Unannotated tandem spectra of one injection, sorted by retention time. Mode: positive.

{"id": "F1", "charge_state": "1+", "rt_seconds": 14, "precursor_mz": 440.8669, "ions": {"122.9247": 1000,"112.8958": 537,"236.9047": 233,"98.9188": 208,"106.9506": 130,"96.9218": 110,"114.8934": 94,"304.8936": 82,"124.9228": 68,"190.9124": 52,"130.1089": 50,"206.8860": 50,"237.9061": 45,"90.9767": 39,"382.4716": 37,"211.0458": 37,"384.4493": 36,"86.8766": 33,"151.9514": 30,"86.8792": 30}}

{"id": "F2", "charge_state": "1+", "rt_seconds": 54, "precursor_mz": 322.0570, "ions": {"278.1285": 1000,"72.0810": 459,"322.0563": 392,"225.0730": 345,"167.0314": 99,"145.0494": 74,"271.0348": 71,"119.9727": 70,"84.9598": 65,"226.0767": 49,"142.0322": 46,"304.1178": 46,"279.1339": 43,"99.0439": 42,"299.0306": 41,"81.0337": 39,"209.0708": 35,"87.0442": 32}}

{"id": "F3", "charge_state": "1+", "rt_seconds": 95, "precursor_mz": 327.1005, "ions": {"327.1005": 1000,"284.0584": 547,"247.1191": 197,"264.8730": 87,"310.0739": 84,"285.0622": 77,"286.0555": 72,"233.0361": 45,"70.9297": 24,"121.0652": 22,"72.0177": 20}}

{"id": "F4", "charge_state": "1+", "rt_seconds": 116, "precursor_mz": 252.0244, "ions": {"252.0244": 1000,"207.0876": 143,"136.0761": 135,"162.0549": 96,"235.1086": 85,"70.0655": 75,"216.2247": 63,"149.1388": 62,"67.0291": 56,"74.9061": 53,"50.0417": 49,"56.0423": 47}}

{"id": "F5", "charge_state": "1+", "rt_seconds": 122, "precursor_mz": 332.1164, "ions": {"332.1164": 1000,"288.0707": 505,"289.0744": 197,"70.0654": 186,"245.0288": 134,"271.0443": 125,"262.0553": 105,"272.0478": 53,"314.0863": 52,"208.0632": 51,"246.0323": 41,"263.0588": 33,"290.0773": 22,"71.0687": 21,"315.0895": 18}}

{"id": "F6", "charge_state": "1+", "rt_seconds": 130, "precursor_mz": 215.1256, "ions": {"215.1257": 1000,"86.0964": 129,"72.0810": 120,"90.0913": 99,"97.0648": 93,"80.9479": 90,"99.0440": 89,"81.0336": 87,"115.0213": 86,"58.0656": 77,"84.0808": 77,"111.0804": 72,"159.1490": 70,"141.0546": 68,"142.1227": 61,"153.0910": 61,"121.0646": 59,"81.0700": 58,"107.0856": 53,"172.0958": 51,"123.0803": 50,"71.0494": 48,"192.9781": 48,"196.0242": 47,"58.9737": 45,"157.9270": 44,"91.0428": 42,"61.0508": 40}}

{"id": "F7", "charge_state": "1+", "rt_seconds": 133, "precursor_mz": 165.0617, "ions": {"84.9597": 1000,"87.0917": 377,"102.9703": 147,"143.9969": 67,"125.9865": 47,"120.9810": 42,"124.0759": 30}}

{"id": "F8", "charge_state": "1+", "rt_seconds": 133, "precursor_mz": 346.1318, "ions": {"288.0707": 1000,"289.0743": 467,"346.1320": 429,"84.0808": 306,"245.0287": 53,"314.0862": 45,"290.0774": 44,"85.0841": 44}}

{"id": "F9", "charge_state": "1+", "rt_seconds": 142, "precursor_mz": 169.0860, "ions": {"109.0649": 1000,"81.0700": 428,"123.0805": 378,"111.0441": 275,"127.0756": 116,"111.0805": 109,"107.0855": 104,"146.0301": 102,"169.0858": 99,"125.0963": 85,"128.0194": 84,"110.0683": 81,"125.1074": 70,"100.1120": 68,"79.0544": 55,"93.0699": 55,"83.0856": 53,"124.1122": 52,"109.1012": 48,"153.0911": 46,"69.0338": 42,"151.0754": 41,"99.0804": 38,"95.0856": 36,"110.0601": 36,"147.0252": 34,"118.0350": 33,"100.0243": 33}}

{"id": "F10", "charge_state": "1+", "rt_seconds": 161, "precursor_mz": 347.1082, "ions": {"347.1078": 1000,"261.0479": 138,"288.0705": 133,"136.0758": 125,"86.0963": 111,"120.0807": 104,"329.0971": 101,"204.0633": 97,"245.0289": 76,"86.0602": 75,"165.0547": 74,"101.1071": 73,"123.0442": 72,"189.1018": 68,"275.1382": 67,"208.0629": 65,"84.0807": 64,"260.0533": 60,"262.0553": 60,"137.0599": 59,"166.0864": 58,"70.0654": 56,"286.0551": 56,"72.0809": 56,"169.0855": 56,"328.1176": 54,"289.0737": 52,"211.0343": 49}}

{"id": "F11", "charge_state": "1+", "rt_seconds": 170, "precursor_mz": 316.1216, "ions": {"316.1217": 1000,"272.0759": 554,"273.0797": 253,"70.0654": 208,"255.0494": 143,"229.0339": 107,"246.0604": 99,"298.0916": 69,"256.0531": 67,"192.0682": 53,"299.0944": 42,"230.0374": 34,"247.0640": 30,"89.0598": 26,"299.1131": 25,"71.0688": 19,"167.0340": 17}}

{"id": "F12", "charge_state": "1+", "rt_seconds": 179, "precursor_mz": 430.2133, "ions": {"207.1129": 1000,"430.2133": 350,"208.1165": 124,"110.0601": 46}}

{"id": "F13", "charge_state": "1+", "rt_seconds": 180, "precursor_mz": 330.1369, "ions": {"272.0758": 1000,"273.0793": 422,"330.1369": 322,"84.0808": 290,"298.0912": 58,"229.0339": 42,"85.0841": 41,"274.0828": 35,"299.0949": 31}}

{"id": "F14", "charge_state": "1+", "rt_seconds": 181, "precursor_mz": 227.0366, "ions": {"192.0684": 1000,"227.0370": 468,"90.9766": 161,"193.0721": 161,"210.0550": 64,"109.0650": 39,"123.0806": 38}}

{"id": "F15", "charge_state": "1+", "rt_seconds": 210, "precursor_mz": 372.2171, "ions": {"372.2168": 1000,"90.9766": 123,"86.0965": 89,"91.8896": 64,"81.0336": 61,"70.0654": 51,"95.0855": 48,"91.8870": 46,"354.2077": 43,"133.1010": 42,"123.0806": 41,"84.0809": 40,"199.1492": 39,"94.9519": 39,"183.7903": 37,"145.1015": 37,"137.0600": 37,"84.0444": 37,"77.9239": 36,"293.1380": 36,"278.9773": 34,"208.2614": 34,"152.9754": 34,"182.9063": 32,"59.9567": 32}}

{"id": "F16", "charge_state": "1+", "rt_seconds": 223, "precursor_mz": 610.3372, "ions": {"180.1021": 1000,"303.1701": 271,"181.1054": 145,"488.3350": 115,"124.0761": 88,"164.0707": 61,"489.3393": 42,"568.4752": 36,"105.8590": 34,"287.1385": 32,"116.0707": 31,"122.0288": 31,"444.4934": 30}}

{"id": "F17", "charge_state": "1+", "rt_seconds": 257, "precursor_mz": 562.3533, "ions": {"562.3530": 1000,"498.3554": 360,"499.3562": 145,"357.2405": 121,"289.1776": 77,"325.6655": 76,"326.9082": 69,"288.8861": 68,"219.7597": 62,"147.0185": 60,"147.0243": 60,"93.1166": 57,"64.9898": 52,"78.0663": 51,"88.9271": 50,"67.9596": 49,"88.0291": 48}}

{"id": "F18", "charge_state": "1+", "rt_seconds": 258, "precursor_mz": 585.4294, "ions": {"108.0478": 1000,"422.3414": 752,"486.3397": 271,"164.9205": 248,"423.3444": 197,"504.3496": 177,"487.3426": 153,"379.3000": 112,"142.9387": 107,"168.1383": 90,"522.3616": 73,"281.2260": 70,"213.1644": 68,"440.3521": 67,"253.1944": 64,"468.3275": 48,"227.1786": 46,"109.1012": 46,"90.0372": 46,"199.1490": 45,"241.1949": 42,"505.3547": 41,"110.0437": 41,"91.8881": 41,"540.3752": 39,"121.1011": 38,"81.0700": 37,"145.1013": 35}}

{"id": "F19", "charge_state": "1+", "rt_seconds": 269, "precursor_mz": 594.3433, "ions": {"472.3397": 1000,"180.1021": 469,"303.1699": 335,"473.3419": 263,"144.9931": 78,"91.8879": 63,"181.1057": 59,"401.7210": 54,"305.1791": 51,"522.0082": 51,"483.8817": 49,"199.9437": 48,"259.9370": 46,"194.1510": 45,"54.0575": 44,"151.9831": 42,"229.0326": 42}}

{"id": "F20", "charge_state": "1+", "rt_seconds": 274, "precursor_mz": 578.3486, "ions": {"578.3490": 1000,"164.9204": 469,"519.7790": 99,"454.7055": 78,"201.1651": 70,"266.2452": 67,"185.2106": 66,"200.2255": 64,"288.2471": 63,"311.7475": 62,"60.9639": 55,"65.9848": 51,"62.9805": 51}}

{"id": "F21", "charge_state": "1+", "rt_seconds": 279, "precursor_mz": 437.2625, "ions": {"437.2632": 1000,"376.2588": 103,"308.1255": 69,"329.1608": 56,"184.2110": 53,"88.0619": 52,"91.8879": 52,"379.9751": 51,"77.9874": 51,"413.2814": 50,"301.8781": 49,"210.2526": 48,"52.0440": 36}}

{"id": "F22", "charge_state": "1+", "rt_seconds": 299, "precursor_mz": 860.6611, "ions": {"397.3098": 1000,"415.3204": 907,"398.3132": 338,"468.3679": 292,"416.3238": 279,"469.3715": 71,"213.1639": 52,"145.1014": 51,"159.1168": 43,"241.1949": 39,"227.1791": 38,"287.2003": 31,"379.2997": 31}}

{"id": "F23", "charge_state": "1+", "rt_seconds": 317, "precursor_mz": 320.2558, "ions": {"320.2560": 1000,"83.0856": 26,"95.0855": 26,"91.8886": 22,"97.0648": 19,"81.0699": 16,"60.8919": 13,"197.0950": 13,"123.1169": 13,"55.0547": 12,"189.8761": 12,"159.1165": 12,"273.3281": 12}}

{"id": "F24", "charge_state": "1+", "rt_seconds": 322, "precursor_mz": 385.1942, "ions": {"317.2061": 1000,"105.0700": 221,"318.2097": 217,"137.0602": 38,"121.0650": 34}}

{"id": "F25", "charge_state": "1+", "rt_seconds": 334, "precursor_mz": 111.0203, "ions": {"87.0041": 1000,"88.0043": 741,"89.0020": 345,"97.0095": 324,"77.9989": 156,"98.0073": 112,"96.0093": 108,"90.9476": 31,"56.9652": 30}}

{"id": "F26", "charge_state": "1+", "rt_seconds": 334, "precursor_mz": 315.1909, "ions": {"315.1908": 1000,"111.1168": 141,"64.9777": 137,"95.0855": 130,"245.2259": 122,"109.1014": 103,"69.0702": 102,"91.8880": 97,"57.0704": 87,"303.3030": 82,"90.9767": 77,"149.0599": 74,"164.1932": 71,"241.2273": 71,"162.9341": 66,"81.0700": 66,"93.0699": 65,"247.9212": 65,"101.0032": 64,"161.9329": 63,"55.0547": 61,"83.0855": 60,"156.1127": 58,"51.9364": 49}}

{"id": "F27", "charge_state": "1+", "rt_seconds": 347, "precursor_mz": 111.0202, "ions": {"87.0041": 1000,"88.0042": 922,"97.0095": 459,"89.0020": 380,"98.0072": 225,"77.9990": 143,"96.0093": 97,"91.8882": 44,"72.9374": 43,"70.0654": 40,"69.0451": 32,"105.0034": 31}}

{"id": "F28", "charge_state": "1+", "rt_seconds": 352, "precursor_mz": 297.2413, "ions": {"297.2398": 1000,"95.0855": 499,"81.0700": 399,"279.2312": 369,"109.1013": 268,"121.1012": 262,"67.0545": 243,"69.0702": 240,"183.1385": 224,"184.8892": 220,"71.0858": 169,"83.0856": 156,"153.1277": 153,"97.1011": 151,"90.9766": 146,"280.2348": 139,"57.0703": 138,"107.0856": 131,"135.1170": 129,"251.2368": 125,"93.0699": 107,"137.1328": 101,"55.0183": 101,"261.2213": 95,"79.0544": 95,"147.1170": 90,"80.9479": 86,"133.1014": 80}}

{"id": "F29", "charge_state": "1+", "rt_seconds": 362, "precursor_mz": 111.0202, "ions": {"88.0042": 1000,"87.0040": 683,"97.0095": 501,"89.0019": 437,"98.0072": 172,"77.9989": 88,"96.0093": 75,"70.0654": 36}}

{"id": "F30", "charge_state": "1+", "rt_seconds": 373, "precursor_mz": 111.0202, "ions": {"88.0042": 1000,"87.0040": 572,"97.0095": 397,"89.0019": 393,"98.0072": 206,"77.9989": 72,"70.0653": 42,"96.0093": 40}}

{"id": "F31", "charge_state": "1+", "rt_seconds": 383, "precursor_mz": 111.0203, "ions": {"88.0042": 1000,"87.0040": 471,"97.0095": 431,"89.0019": 429,"98.0072": 184,"77.9989": 62,"70.0654": 59,"69.0450": 47,"96.0093": 39}}

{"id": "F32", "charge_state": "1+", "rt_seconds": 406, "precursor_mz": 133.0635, "ions": {"89.0020": 1000,"98.0072": 414,"117.9596": 368,"133.0638": 165,"90.0007": 138,"99.0060": 65,"88.0042": 56,"119.9574": 53,"86.0965": 52,"115.9642": 51,"118.9675": 46,"91.0004": 43,"65.0263": 40,"123.9646": 39,"100.0137": 33,"93.0447": 30}}

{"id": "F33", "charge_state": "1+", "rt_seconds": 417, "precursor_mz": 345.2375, "ions": {"345.2374": 1000,"90.9765": 153,"97.0648": 130,"109.0649": 109,"184.8887": 105,"111.0803": 84,"69.0701": 82,"247.2411": 79,"97.1011": 77,"121.1016": 76,"95.0854": 75,"99.0440": 69,"311.2942": 68,"169.0858": 66,"265.2524": 66,"101.0596": 63,"123.0803": 62,"123.1167": 62,"81.0701": 62,"132.9875": 56,"257.1111": 56,"83.0856": 56,"107.0858": 55,"262.9388": 48,"91.9559": 45,"127.8685": 44,"68.9572": 42}}

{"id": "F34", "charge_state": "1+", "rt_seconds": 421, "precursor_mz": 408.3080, "ions": {"81.0186": 1000,"250.1775": 628,"94.0263": 296,"221.1748": 191,"150.0890": 148,"192.1361": 131,"251.1810": 123,"266.1725": 104,"136.0735": 101,"164.1045": 99,"195.1232": 97,"178.1201": 95,"236.1616": 83,"206.1516": 79,"108.0419": 60,"89.0597": 58,"122.0578": 53,"133.0861": 47,"248.1622": 42}}

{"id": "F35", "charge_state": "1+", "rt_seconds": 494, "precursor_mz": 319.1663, "ions": {"319.1663": 1000,"184.8891": 774,"252.8764": 91,"90.9765": 50,"182.8947": 26}}

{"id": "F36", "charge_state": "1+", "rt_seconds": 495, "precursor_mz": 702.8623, "ions": {"226.9514": 1000,"90.9766": 639,"158.9640": 602,"362.9265": 89,"227.9545": 39,"294.9389": 32}}

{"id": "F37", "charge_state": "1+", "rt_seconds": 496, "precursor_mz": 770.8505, "ions": {"226.9513": 1000,"158.9640": 542,"90.9766": 474,"362.9263": 95,"91.8898": 65,"430.9138": 36,"294.9393": 30}}

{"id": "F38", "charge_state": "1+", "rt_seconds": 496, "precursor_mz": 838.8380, "ions": {"226.9513": 1000,"158.9641": 514,"90.9766": 370,"362.9257": 190,"430.9143": 86,"261.2047": 40,"455.2185": 39,"491.8087": 38,"708.6603": 36,"351.8448": 34,"141.8317": 34,"532.8352": 33,"59.9823": 32,"218.0994": 31,"60.9710": 30}}

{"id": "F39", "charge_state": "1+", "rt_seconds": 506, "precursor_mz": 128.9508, "ions": {"87.0040": 1000,"113.9638": 548,"77.9989": 150,"86.0064": 73,"96.0093": 62,"88.9526": 46,"111.9684": 37,"60.0560": 37,"112.9668": 32}}

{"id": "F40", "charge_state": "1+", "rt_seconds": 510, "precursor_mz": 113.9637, "ions": {"71.0293": 1000,"72.9373": 371,"72.0281": 199,"80.0345": 173,"91.0010": 152,"90.9476": 149,"72.0810": 99,"62.0242": 73,"113.9638": 67,"91.9995": 66,"100.0243": 49,"90.0006": 49,"55.9348": 46,"96.0807": 44,"79.0543": 38,"69.0702": 38,"81.9960": 37}}

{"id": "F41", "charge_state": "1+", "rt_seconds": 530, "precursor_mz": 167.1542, "ions": {"84.9597": 1000,"102.9702": 168,"167.1543": 154,"120.9809": 49,"143.9969": 49,"125.9863": 33,"146.0301": 32,"128.0194": 31}}

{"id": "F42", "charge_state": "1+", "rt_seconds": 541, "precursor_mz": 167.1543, "ions": {"84.9597": 1000,"167.1544": 243,"102.9703": 182,"143.9969": 63,"120.9810": 52,"128.0193": 47,"125.9865": 42,"146.0298": 33}}

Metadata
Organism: Homo sapiens
Mass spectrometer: Q Exactive
This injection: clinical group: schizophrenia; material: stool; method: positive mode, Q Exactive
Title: Schizophrenia and aging study
Keywords: Metabolomics, Stool, LC/MS
